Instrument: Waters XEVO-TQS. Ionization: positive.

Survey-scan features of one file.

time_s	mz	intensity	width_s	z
337	324.833	3.4e6	15	-
337	421.197	3.3e6	15	-
337	384.765	3.1e6	16	-
337	56.257	2.8e6	34	-
337	149.120	2.7e6	13	-
337	385.982	2.6e6	4	-
337	183.188	2.2e6	6	-
337	95.132	2.2e6	11	-
337	193.178	2.1e6	9	-
338	536.764	2.6e6	11	-
338	148.671	2.2e6	9	-
339	97.246	3.2e6	10	-
340	385.021	3.0e6	16	-
340	109.094	3.0e6	13	-
340	84.181	2.9e6	10	-
340	384.893	2.6e6	31	-
340	140.090	2.4e6	13	-
340	94.812	2.1e6	7	-
341	97.053	4.5e6	8	-
341	375.865	2.8e6	23	-
341	83.989	2.6e6	12	-
341	280.395	2.6e6	31	-
341	96.221	2.2e6	5	-
341	69.835	2.0e6	6	-
342	280.331	3.9e6	60	-
342	279.946	3.7e6	59	-
342	415.179	2.6e6	11	-
342	58.306	2.5e6	12	-
342	91.161	2.4e6	9	-
342	98.911	2.3e6	14	-
342	69.322	2.2e6	10	-
343	283.916	3.6e6	39	-
343	119.981	3.0e6	28	-
343	219.049	2.8e6	17	-
343	133.173	2.6e6	14	-
343	277.193	2.2e6	14	-
343	70.219	2.2e6	5	-
344	133.109	3.5e6	15	-
344	135.159	3.5e6	36	-
344	137.400	2.8e6	4	-
344	139.513	2.8e6	14	-
344	415.243	2.6e6	8	-
345	279.690	3.6e6	79	-
345	120.109	3.5e6	27	-
345	118.892	3.4e6	4	-
345	120.237	2.9e6	27	-
345	108.966	2.8e6	10	-
345	90.969	2.5e6	9	-
345	69.066	2.2e6	5	-
346	279.754	3.8e6	31	-
346	375.993	3.3e6	24	-
346	96.861	2.6e6	9	-
346	192.986	2.3e6	6	-
347	55.937	4.0e6	56	-
347	120.045	3.9e6	24	-
347	135.095	3.7e6	5	-
347	110.246	3.1e6	9	-
347	99.743	3.1e6	7	-
347	57.794	3.1e6	19	-
347	376.442	3.0e6	12	-
347	375.929	3.0e6	6	-
347	109.158	2.7e6	12	-
347	182.740	2.5e6	12	-
347	110.118	2.5e6	24	-
347	335.078	2.1e6	10	-
348	175.376	3.4e6	11	-
349	119.725	4.8e6	13	-
349	295.314	3.5e6	47	-
349	294.994	3.4e6	57	-
349	120.301	3.1e6	11	-
349	111.335	2.8e6	24	-
349	376.570	2.8e6	16	-
349	123.183	2.6e6	8	-
349	56.321	2.3e6	7	-
349	112.424	2.0e6	10	-
350	153.538	3.7e6	5	-
350	218.985	3.2e6	11	-
350	148.799	2.9e6	20	-
350	166.859	2.6e6	5	-
351	119.917	4.4e6	29	-
351	295.378	3.8e6	29	-
351	148.863	3.7e6	78	-
351	119.853	3.1e6	20	-
351	120.173	3.0e6	20	-
351	83.924	2.7e6	15	-
351	97.310	2.5e6	21	-
351	218.921	2.4e6	7	-
351	95.196	2.2e6	10	-
351	140.218	2.1e6	8	-
352	390.720	4.2e6	26	-
352	295.250	4.2e6	74	-
352	135.031	2.6e6	16	-
353	137.336	4.5e6	52	-
353	132.917	4.4e6	10	-
353	149.055	4.2e6	35	-
353	166.923	2.8e6	10	-
354	283.852	4.6e6	42	-
354	389.696	4.2e6	20	-
354	153.474	4.2e6	20	-
354	294.866	3.6e6	26	-
